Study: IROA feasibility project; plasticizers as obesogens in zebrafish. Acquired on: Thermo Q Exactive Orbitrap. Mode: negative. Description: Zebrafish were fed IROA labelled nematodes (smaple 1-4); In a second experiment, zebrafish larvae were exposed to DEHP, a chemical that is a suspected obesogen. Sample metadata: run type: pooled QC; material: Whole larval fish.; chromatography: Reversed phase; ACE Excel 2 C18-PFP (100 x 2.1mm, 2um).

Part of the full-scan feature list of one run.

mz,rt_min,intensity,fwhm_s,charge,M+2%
518.696,0.67,1.1e5,1,-,-
274.896,0.67,9.0e4,1,-,-
666.609,0.67,8.8e4,1,-,-
640.607,0.67,8.4e4,1,-,-
166.924,0.67,7.8e4,2,-,-
148.950,0.67,4.9e5,2,-,-
464.730,0.67,4.2e5,2,-,-
596.621,0.67,4.1e5,3,-,-
140.918,0.67,3.8e5,2,-,-
510.664,0.67,3.5e5,2,-,-
512.660,0.67,3.0e5,3,-,-
538.665,0.67,2.8e5,3,-,-
594.627,0.67,2.7e5,3,-,-
460.737,0.67,2.6e5,3,-,-
578.652,0.67,2.3e5,1,-,-
130.983,0.67,2.2e5,1,-,-
164.927,0.67,2.1e5,2,-,-
506.624,0.67,1.7e5,2,-,-
654.581,0.67,1.3e5,3,-,-
688.529,0.67,1.2e5,2,-,-
534.668,0.67,1.1e5,1,-,-
566.626,0.67,1.0e5,2,-,-
156.895,0.67,1.0e5,1,-,-
712.539,0.67,9.8e4,1,-,-
142.915,0.67,9.4e4,1,-,-
584.641,0.67,7.1e4,1,-,-
810.396,0.68,4.8e5,2,-,-
396.744,0.68,4.7e5,3,-,-
584.594,0.68,4.5e5,2,-,-
528.634,0.68,4.4e5,2,-,-
588.589,0.68,4.4e5,2,-,-
138.921,0.68,4.3e5,2,-,-
570.619,0.68,4.2e5,2,-,-
504.628,0.68,4.0e5,2,-,-
500.634,0.68,3.9e5,2,-,-
450.707,0.68,3.6e5,2,-,-
564.583,0.68,3.5e5,2,-,-
382.722,0.68,3.3e5,2,-,-
392.750,0.68,3.2e5,2,-,-
568.621,0.68,3.0e5,3,-,-
530.633,0.68,2.8e5,2,-,-
694.475,0.68,2.7e5,2,1,61
398.741,0.68,2.5e5,2,-,-
820.432,0.68,2.3e5,2,-,-
514.657,0.68,2.1e5,2,-,-
657.510,0.68,2.0e5,2,-,-
796.416,0.68,2.0e5,2,-,-
838.402,0.68,1.8e5,2,-,-
834.402,0.68,1.7e5,1,-,-
822.423,0.68,1.5e5,2,-,-
128.892,0.68,1.5e5,1,-,-
702.512,0.68,1.5e5,2,-,-
556.596,0.68,1.5e5,2,-,-
704.507,0.68,1.4e5,2,-,-
686.536,0.68,1.4e5,3,-,-
508.665,0.68,1.3e5,2,-,-
574.615,0.68,1.3e5,2,-,-
798.421,0.68,1.2e5,1,-,-
532.627,0.68,9.6e4,2,-,-
558.595,0.68,4.8e5,2,-,-
412.719,0.68,4.7e5,3,-,-
456.701,0.68,3.2e5,2,-,-
340.783,0.68,3.0e5,3,-,-
414.714,0.68,2.7e5,3,-,-
572.615,0.68,2.6e5,3,-,-
582.555,0.68,2.1e5,2,-,-
644.554,0.68,2.1e5,2,-,-
616.546,0.68,1.8e5,2,-,-
130.889,0.68,1.7e5,1,-,-
332.751,0.68,1.7e5,2,-,-
448.668,0.68,1.7e5,3,-,-
818.433,0.68,1.5e5,2,-,-
720.479,0.68,1.4e5,2,-,-
754.438,0.68,8.7e4,1,-,-
631.548,0.68,8.5e4,1,-,-
524.599,0.68,8.3e4,1,-,-
615.573,0.68,7.9e4,1,-,-
360.704,0.68,4.7e5,2,-,-
812.392,0.68,4.2e5,2,-,-
828.370,0.68,4.2e5,2,-,-
446.670,0.68,4.2e5,2,-,-
808.397,0.68,3.6e5,2,-,-
830.365,0.68,3.3e5,2,-,-
388.712,0.68,3.2e5,2,-,-
398.694,0.68,2.7e5,2,-,-
814.394,0.68,2.7e5,2,-,-
230.811,0.68,2.6e5,2,-,-
692.479,0.68,2.4e5,2,1,-
678.503,0.68,2.2e5,1,-,-
440.679,0.68,2.2e5,2,-,-
638.518,0.68,2.1e5,2,-,-
522.597,0.68,2.1e5,3,-,-
794.421,0.68,1.9e5,2,-,-
646.549,0.68,1.8e5,2,-,-
840.350,0.68,1.8e5,1,-,-
654.488,0.68,1.8e5,1,-,-
406.682,0.68,1.7e5,2,-,-
726.428,0.68,1.7e5,1,-,-
665.497,0.68,1.7e5,2,-,-
672.489,0.68,1.7e5,1,-,-
